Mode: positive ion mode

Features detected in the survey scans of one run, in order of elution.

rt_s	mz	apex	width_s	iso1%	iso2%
983	643.595	4.8e1	5	-	-
983	689.660	4.1e1	8	-	-
983	677.674	4.1e1	9	-	-
983	655.597	3.9e1	3	-	-
983	881.622	3.4e1	2	-	-
983	653.668	3.4e1	5	-	-
983	634.884	1.9e1	4	-	-
983	744.752	1.9e1	4	-	-
984	614.566	5.8e1	14	-	-
984	649.646	5.8e1	9	-	-
984	399.306	4.0e1	5	-	-
984	627.564	3.2e1	5	-	-
984	719.719	2.6e1	5	-	-
984	513.532	2.1e1	5	-	-
984	454.429	1.6e1	8	-	-
984	745.715	1.2e1	5	-	-
984	430.913	6.6e1	11	-	-
984	555.568	5.0e1	9	-	-
984	146.981	4.9e1	13	-	-
984	716.684	2.9e1	5	-	-
984	136.018	1.7e1	5	-	-
985	565.553	6.8e1	11	-	-
985	692.707	6.0e1	2	-	-
985	672.646	5.9e1	10	-	-
985	573.504	3.6e1	6	-	-
985	518.478	3.3e1	9	-	-
985	103.957	2.8e1	28	-	-
985	470.469	2.7e1	4	-	-
985	502.429	2.4e1	5	-	-
985	603.560	5.8e1	8	-	-
985	600.548	5.6e1	10	-	-
985	496.483	5.1e1	10	-	-
985	556.569	5.1e1	4	-	-
985	533.499	2.4e1	4	-	-
985	500.519	2.3e1	3	-	-
986	551.538	6.2e1	7	-	-
986	157.084	5.0e1	42	-	-
986	702.690	5.0e1	6	-	-
986	680.680	4.6e1	10	-	-
986	629.590	4.6e1	4	-	-
986	542.557	4.2e1	6	-	-
986	523.505	3.9e1	7	-	-
986	443.336	3.7e1	8	-	-
986	599.516	3.2e1	5	-	-
986	401.940	1.8e1	6	-	-
986	838.564	1.2e1	4	-	-
986	577.542	5.8e1	2	-	-
986	714.686	3.9e1	3	-	-
986	675.657	3.8e1	6	-	-
986	506.468	3.8e1	9	-	-
986	511.498	3.8e1	4	-	-
986	691.667	3.3e1	6	-	-
986	528.552	3.0e1	5	-	-
986	683.628	2.3e1	3	-	-
986	401.936	2.2e1	6	-	-
986	491.440	1.3e1	5	-	-
987	633.601	6.6e1	5	-	-
987	672.634	5.6e1	9	-	-
987	551.527	4.9e1	4	-	-
987	717.687	2.8e1	3	-	-
987	742.708	2.4e1	3	-	-
988	534.506	6.8e1	20	57	-
988	560.523	5.6e1	13	-	-
988	637.642	5.6e1	6	-	-
988	575.535	4.3e1	7	-	-
988	558.501	4.1e1	5	-	-
988	724.671	2.7e1	5	-	-
988	623.497	1.5e1	5	-	-
988	633.613	7.0e1	23	-	-
988	615.556	5.5e1	16	-	-
988	673.635	4.7e1	15	-	-
988	498.505	4.5e1	8	-	-
988	547.492	3.8e1	13	-	-
988	525.522	3.6e1	5	-	-
988	793.554	3.5e1	4	-	-
988	541.549	3.5e1	4	-	-
988	507.474	2.9e1	4	-	-
988	485.354	2.0e1	4	-	-
988	479.441	1.5e1	4	-	-
989	619.599	7.0e1	11	-	-
989	688.675	5.6e1	2	-	-
989	617.575	5.4e1	6	-	-
989	659.615	5.1e1	6	-	-
989	542.565	3.9e1	13	-	-
989	667.678	3.5e1	5	-	-
989	644.611	6.5e1	4	-	-
989	635.624	6.1e1	9	-	-
989	663.647	5.1e1	2	-	-
989	694.691	4.2e1	4	-	-
989	611.637	3.7e1	3	-	-
989	625.650	3.5e1	6	-	-
989	136.026	2.0e1	3	-	-
989	542.456	1.4e1	7	-	-
990	510.502	6.1e1	4	-	-
990	645.599	5.3e1	8	-	-
990	399.311	3.7e1	5	-	-
990	326.878	2.8e1	13	-	-
990	720.748	2.5e1	4	-	-
990	313.236	2.4e1	6	-	-
990	427.304	2.0e1	6	-	-
990	783.738	9.7e0	4	-	-
990	678.688	6.7e1	7	-	-
990	603.566	5.7e1	7	-	-
990	670.630	4.6e1	7	-	-
990	597.609	4.6e1	6	-	-
990	563.525	4.5e1	6	-	-
990	572.514	4.2e1	3	-	-
990	528.545	3.3e1	7	-	-
991	652.676	6.9e1	3	-	-
991	537.515	4.7e1	4	-	-
991	484.487	3.4e1	6	-	-
991	434.357	3.0e1	4	-	-
991	513.520	2.6e1	10	-	-
991	516.449	2.2e1	8	-	-
991	170.099	2.2e1	6	-	-
991	454.435	1.8e1	5	-	-
991	870.764	1.3e1	3	-	-
991	265.967	7.0e1	3	-	-
991	614.559	6.7e1	25	-	-
991	686.650	6.2e1	18	-	-
991	599.518	3.3e1	3	-	-
991	634.874	2.5e1	10	-	-
991	186.152	2.3e1	5	-	-
991	105.955	2.1e1	6	-	-
991	449.357	1.8e1	4	-	-
992	642.582	4.9e1	5	-	-
992	625.639	4.6e1	5	-	-
992	494.470	4.1e1	13	-	-
992	471.342	1.9e1	6	-	-
992	512.522	5.9e1	7	-	-
992	617.584	4.9e1	5	-	-
992	338.347	3.0e1	5	-	-
992	478.440	2.3e1	5	-	-
992	571.613	1.6e1	3	-	-
992	197.973	1.4e1	7	-	-
992	774.813	1.2e1	4	-	-
992	102.130	1.1e1	4	-	-
993	644.603	7.0e1	10	-	-
993	656.596	6.3e1	4	-	-
993	637.645	4.8e1	5	-	-
993	679.691	4.2e1	3	-	-
993	523.502	3.4e1	3	-	-
993	740.691	2.3e1	4	-	-
993	726.666	2.3e1	5	-	-
993	761.761	2.2e1	3	-	-
993	369.293	1.9e1	7	-	-
993	242.928	1.0e1	2	-	-
993	551.529	5.2e1	7	-	-
993	520.479	5.0e1	4	-	-
993	684.632	4.7e1	8	-	-
993	558.508	3.8e1	6	-	-
993	698.651	3.4e1	6	-	-
993	838.823	2.2e1	4	-	-
993	619.446	2.0e1	10	-	-
993	743.723	1.6e1	4	-	-
994	546.499	5.3e1	12	-	-
994	704.697	5.1e1	16	-	-
994	535.493	4.3e1	7	-	-
994	612.189	2.4e1	8	-	-
994	602.570	6.6e1	3	-	-
994	688.669	5.5e1	6	-	-
994	629.577	4.5e1	9	-	-
994	728.719	3.2e1	6	-	-
994	702.858	2.9e1	8	-	-
994	770.859	1.9e1	4	-	-
995	675.639	5.1e1	4	-	-
995	542.557	4.1e1	5	-	-
995	338.339	3.4e1	4	-	-
995	525.525	3.4e1	7	-	-
995	728.698	3.1e1	6	-	-
995	500.513	2.3e1	4	-	-
995	493.451	1.9e1	5	-	-
995	774.783	1.9e1	3	-	-
995	567.562	6.3e1	9	-	-
995	480.446	2.4e1	2	-	-
995	497.478	2.4e1	4	-	-
995	102.091	2.3e1	7	-	-
995	495.466	2.3e1	7	-	-
995	490.436	2.2e1	7	-	-
996	631.591	6.7e1	18	-	-
996	498.905	4.3e1	6	-	-
996	673.629	3.9e1	3	-	-
996	611.190	3.4e1	4	-	-
996	742.722	2.8e1	4	-	-
996	476.416	1.8e1	6	-	-
996	659.611	6.5e1	3	-	-
996	589.543	5.8e1	8	-	-
996	556.567	4.6e1	9	-	-
996	553.542	4.4e1	3	-	-
996	613.547	4.1e1	7	-	-
996	561.516	3.4e1	4	-	-
996	640.670	3.0e1	7	-	-
996	598.524	2.8e1	3	-	-
996	507.469	2.6e1	7	-	-
996	537.913	2.0e1	6	-	-
996	623.507	1.8e1	5	-	-
997	605.575	6.3e1	5	-	-
997	577.546	6.2e1	9	-	-
997	520.492	4.4e1	3	-	-
997	569.574	4.1e1	6	-	-
